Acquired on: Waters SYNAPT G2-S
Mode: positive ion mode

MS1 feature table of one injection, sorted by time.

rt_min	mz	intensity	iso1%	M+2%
0.29	149.927	2.2e2	-	-
0.62	142.949	1.8e3	-	-
0.71	110.072	2.3e3	-	-
0.71	274.954	2.3e3	-	-
0.77	123.056	2.3e3	-	-
0.77	185.042	2.0e3	-	-
0.77	155.082	1.6e3	-	-
0.77	187.059	1.4e3	-	-
0.77	197.053	1.3e3	-	-
0.77	138.067	9.5e2	-	-
0.77	166.098	9.5e2	-	-
0.77	118.062	9.5e2	-	-
0.77	241.030	5.2e2	-	-
0.85	302.087	1.8e3	-	-
0.85	169.061	1.6e3	-	-
0.85	230.047	1.1e3	-	-
0.85	213.099	8.7e2	-	-
0.85	205.069	7.0e2	-	-
0.85	147.077	3.8e2	-	-
0.91	404.998	2.4e3	-	-
0.91	444.990	2.4e3	-	-
0.91	314.085	1.7e3	-	-
0.91	291.163	1.5e3	-	-
0.91	170.081	1.4e3	-	-
0.91	346.123	1.0e3	-	-
0.91	380.086	9.3e2	-	-
0.98	248.150	2.2e3	-	-
0.98	148.040	2.1e3	-	-
0.98	224.067	2.0e3	-	-
0.98	364.063	1.4e3	-	-
0.98	159.077	9.4e2	-	-
0.98	247.082	6.8e2	-	-
0.98	263.075	6.5e2	-	-
0.98	128.045	6.5e2	-	-
1.04	130.050	2.4e3	-	-
1.04	163.087	2.2e3	-	-
1.04	269.111	2.0e3	-	-
1.04	339.093	1.8e3	-	-
1.04	227.140	1.6e3	-	-
1.04	261.093	1.4e3	-	-
1.04	184.098	1.4e3	-	-
1.04	122.025	1.3e3	-	-
1.04	274.166	7.7e2	-	-
1.04	200.129	7.4e2	-	-
1.10	182.045	1.8e3	-	-
1.10	213.124	1.8e3	-	-
1.10	256.094	1.7e3	-	-
1.10	238.094	1.3e3	-	-
1.10	231.160	1.1e3	-	-
1.10	270.109	1.1e3	-	-
1.10	213.037	1.0e3	-	-
1.10	395.060	8.6e2	-	-
1.10	375.188	5.7e2	-	-
1.18	229.032	2.4e3	-	-
1.18	253.117	2.1e3	-	-
1.18	169.048	1.9e3	-	-
1.18	283.073	1.6e3	-	-
1.18	300.050	1.5e3	-	-
1.18	143.034	1.5e3	-	-
1.18	267.077	1.3e3	-	-
1.18	140.046	1.3e3	-	-
1.18	167.033	1.2e3	-	-
1.18	395.081	1.0e3	-	-
1.18	309.082	9.4e2	-	-
1.18	121.077	7.6e2	-	-
1.18	401.069	6.8e2	-	-
1.18	406.097	5.0e2	-	-
1.24	167.082	2.2e3	-	-
1.24	156.139	2.0e3	-	-
1.24	149.072	1.3e3	-	-
1.24	137.026	8.2e2	-	-
1.32	185.042	1.6e3	-	-
1.32	173.043	1.0e3	-	-
1.32	237.037	7.0e2	-	-
1.32	179.057	3.9e2	-	-
1.37	166.123	2.0e3	-	-
1.37	237.087	1.1e3	-	-
1.37	283.140	1.1e3	-	-
1.37	365.046	9.5e2	-	-
1.37	115.966	4.5e2	-	-
1.45	132.045	1.4e3	-	-
1.45	265.038	5.8e2	-	-
1.51	279.094	1.9e3	-	-
1.51	137.988	1.4e3	-	-
1.51	113.964	1.3e3	-	-
1.51	195.913	1.3e3	-	-
1.51	190.933	1.0e3	-	-
1.51	235.013	8.7e2	-	-
1.51	268.910	8.5e2	-	-
1.51	144.992	8.2e2	-	-
1.51	191.942	6.9e2	-	-
1.51	151.923	6.1e2	-	-
1.57	413.265	7.9e2	-	-
1.79	240.087	1.9e3	-	-
1.85	251.102	2.3e3	-	-
1.85	308.150	2.2e3	-	-
1.85	413.105	2.0e3	-	-
1.85	254.139	1.6e3	-	-
1.85	268.118	1.4e3	-	-
1.93	236.129	2.4e3	-	-
1.93	264.124	2.4e3	-	-
1.93	383.098	2.2e3	-	-
1.93	196.134	2.1e3	-	-
1.93	168.102	2.0e3	-	-
1.93	154.087	1.9e3	-	-
1.93	165.103	1.9e3	-	-
1.93	266.139	1.7e3	-	-
1.93	412.124	1.6e3	-	-
1.93	216.103	1.6e3	-	-
1.93	394.112	1.6e3	-	-
1.99	193.098	2.4e3	-	-
1.99	339.069	2.3e3	-	-
1.99	183.066	2.2e3	-	-
1.99	267.083	2.2e3	-	-
1.99	370.114	2.2e3	-	-
1.99	246.076	2.1e3	-	-
1.99	302.104	2.0e3	-	-
1.99	239.140	1.9e3	-	-
1.99	453.100	1.9e3	-	-
1.99	221.129	1.9e3	-	-
1.99	340.139	1.9e3	-	-
1.99	199.096	1.8e3	-	-
1.99	214.108	1.7e3	-	-
1.99	351.106	1.6e3	-	-
1.99	410.144	1.6e3	-	-
1.99	424.126	1.2e3	-	-
2.05	429.173	1.9e3	-	-
2.05	282.134	1.9e3	-	-
2.13	220.063	1.9e3	-	-
2.13	235.059	1.9e3	-	-
2.13	205.123	1.9e3	-	-
2.19	189.091	2.4e3	-	-
2.19	161.097	1.6e3	-	-
2.19	318.134	1.4e3	-	-
2.27	322.130	1.6e3	-	-
2.27	231.114	1.2e3	-	-
2.33	469.203	2.3e3	-	-
2.33	293.101	1.9e3	-	-
2.33	421.110	1.9e3	-	-
2.33	167.107	1.8e3	-	-
2.33	271.096	1.4e3	-	-
2.33	131.086	1.1e3	-	-
2.42	353.086	2.5e3	-	-
2.42	478.134	2.4e3	-	-
2.42	439.120	2.1e3	-	-
2.42	303.086	1.9e3	-	-
2.42	235.096	1.8e3	-	-
2.42	461.160	1.6e3	-	-
2.42	443.153	1.6e3	-	-
2.42	331.135	1.6e3	-	-
2.42	435.127	1.4e3	-	-
2.42	159.043	1.1e3	-	-
2.47	268.134	2.4e3	-	-
2.47	161.060	2.1e3	-	-
2.47	291.121	1.9e3	-	-
2.47	465.137	1.7e3	-	-
2.47	245.043	1.6e3	-	-
2.47	237.111	1.3e3	-	-
2.47	263.126	1.3e3	-	-
2.47	303.120	1.2e3	-	-
2.47	273.075	1.2e3	-	-
2.53	107.086	1.9e3	-	-
2.53	453.172	1.9e3	-	-
2.53	297.131	1.7e3	-	-
2.53	399.163	1.7e3	-	-
2.53	247.095	1.7e3	-	-
2.53	277.105	1.6e3	-	-
2.53	317.102	1.5e3	-	-
2.53	451.158	1.3e3	-	-
2.53	217.085	1.2e3	-	-
2.53	321.095	1.2e3	-	-
2.53	231.101	1.2e3	-	-
2.53	133.065	1.0e3	-	-
2.62	433.110	1.8e3	-	-
2.62	260.129	1.8e3	-	-
2.62	371.131	1.8e3	-	-
2.62	245.080	1.6e3	-	-
2.62	384.135	1.5e3	-	-
2.62	440.160	1.3e3	-	-
2.62	103.055	1.2e3	-	-
2.62	171.116	1.0e3	-	-
2.62	175.112	1.0e3	-	-
2.67	421.146	2.3e3	-	-
2.67	278.101	1.5e3	-	-
2.67	383.168	1.4e3	-	-
2.67	153.091	7.1e2	-	-
2.76	217.122	2.2e3	-	-
2.76	163.113	1.1e3	-	-
2.76	387.157	6.9e2	-	-
2.76	157.101	6.4e2	-	-
2.81	219.102	1.5e3	-	-
2.81	143.086	7.2e2	-	-
2.81	169.100	6.4e2	-	-
2.81	171.149	5.3e2	-	-
2.89	231.063	2.2e3	-	-
2.89	253.141	1.3e3	-	-
2.89	370.129	1.1e3	-	-
2.89	339.141	9.6e2	-	-
2.89	189.055	8.6e2	-	-
2.89	151.112	8.4e2	-	-
